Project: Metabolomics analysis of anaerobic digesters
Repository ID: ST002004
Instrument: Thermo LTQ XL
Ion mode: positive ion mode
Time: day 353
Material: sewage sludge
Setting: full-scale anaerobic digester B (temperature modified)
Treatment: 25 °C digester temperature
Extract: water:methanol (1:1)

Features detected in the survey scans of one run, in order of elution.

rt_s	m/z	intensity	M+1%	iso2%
570	165.109	1.2e5	4	-
570	196.952	8.3e4	-	-
570	170.128	7.9e4	-	-
570	158.996	7.4e4	-	-
570	260.044	1.6e4	-	-
570	222.005	1.4e4	-	-
570	294.929	1.4e4	-	-
570	207.159	1.4e4	-	-
570	269.101	1.2e4	-	-
570	286.254	9.3e3	-	-
570	189.123	9.1e3	-	-
570	114.892	8.1e3	-	-
570	164.120	7.7e3	-	-
571	60.044	3.7e5	-	-
571	81.987	3.7e4	-	-
571	364.284	2.8e4	28	-
571	435.250	1.5e4	-	-
571	183.047	1.4e4	-	-
571	131.162	7.9e3	-	-
571	243.287	7.2e3	-	-
572	325.072	4.8e4	-	-
572	112.895	1.9e4	-	-
572	223.074	1.9e4	-	-
572	305.087	1.0e4	-	-
572	194.663	8.3e3	-	-
572	59.061	7.1e3	-	-
573	136.940	1.7e5	-	-
573	219.017	6.8e4	-	-
573	164.105	2.9e4	-	-
573	384.082	2.3e4	-	-
573	324.063	1.1e4	-	-
573	144.982	9.9e3	-	-
573	222.152	8.7e3	-	-
573	267.171	8.2e3	-	-
573	362.025	7.4e3	-	-
573	192.141	8.2e4	-	-
574	180.978	3.9e4	-	-
574	286.107	3.8e4	-	-
574	219.134	2.8e4	-	-
574	138.938	1.9e4	-	-
574	220.075	1.2e4	-	-
574	394.230	9.6e3	-	-
574	150.058	9.6e3	-	-
574	200.018	9.5e3	-	-
574	697.896	8.7e3	-	-
574	502.373	8.4e3	-	-
575	430.301	1.6e4	-	-
575	151.096	8.5e3	-	-
577	123.091	2.1e5	-	-
577	343.003	2.0e4	-	-
577	274.176	1.4e4	-	-
578	203.139	5.2e4	-	-
578	164.106	3.2e4	-	-
578	268.099	2.1e4	-	-
578	117.113	2.0e4	-	-
578	391.284	1.4e4	-	-
578	687.433	7.8e3	-	-
578	285.973	7.1e3	-	-
579	286.121	3.9e4	-	-
579	256.973	2.0e4	-	-
579	80.993	1.4e4	-	-
580	310.091	1.4e4	-	-
580	362.268	1.0e4	-	-
580	96.921	1.0e4	-	-
580	254.157	9.2e3	-	-
581	140.001	1.7e5	-	-
581	322.073	7.8e4	-	-
581	297.990	2.1e4	-	-
581	145.108	1.2e4	-	-
581	124.095	1.2e4	-	-
581	327.028	8.8e3	-	-
582	305.047	1.3e5	-	-
582	214.084	1.1e4	-	-
582	262.981	7.3e3	-	-
582	316.063	3.6e4	-	-
582	345.170	2.1e4	-	-
582	193.143	8.7e3	-	-
582	398.002	8.2e3	-	-
583	349.084	4.2e4	-	-
583	269.096	7.2e3	-	-
584	158.996	6.1e4	-	-
584	325.072	5.5e4	-	-
584	370.014	4.3e4	-	-
584	479.276	1.8e4	-	-
584	354.040	1.8e4	-	-
584	299.036	1.3e4	-	-
584	286.128	1.2e4	-	-
584	286.044	1.0e4	-	-
585	165.109	1.8e5	-	-
585	74.096	1.4e5	-	-
585	268.097	3.9e4	-	-
585	419.278	7.9e3	-	-
585	241.049	7.1e3	-	-
586	118.086	3.4e5	-	-
586	104.992	2.9e4	-	-
586	204.016	1.2e4	-	-
586	112.896	1.0e4	-	-
586	163.968	9.5e3	-	-
587	130.159	1.4e5	-	-
587	268.099	1.9e4	-	-
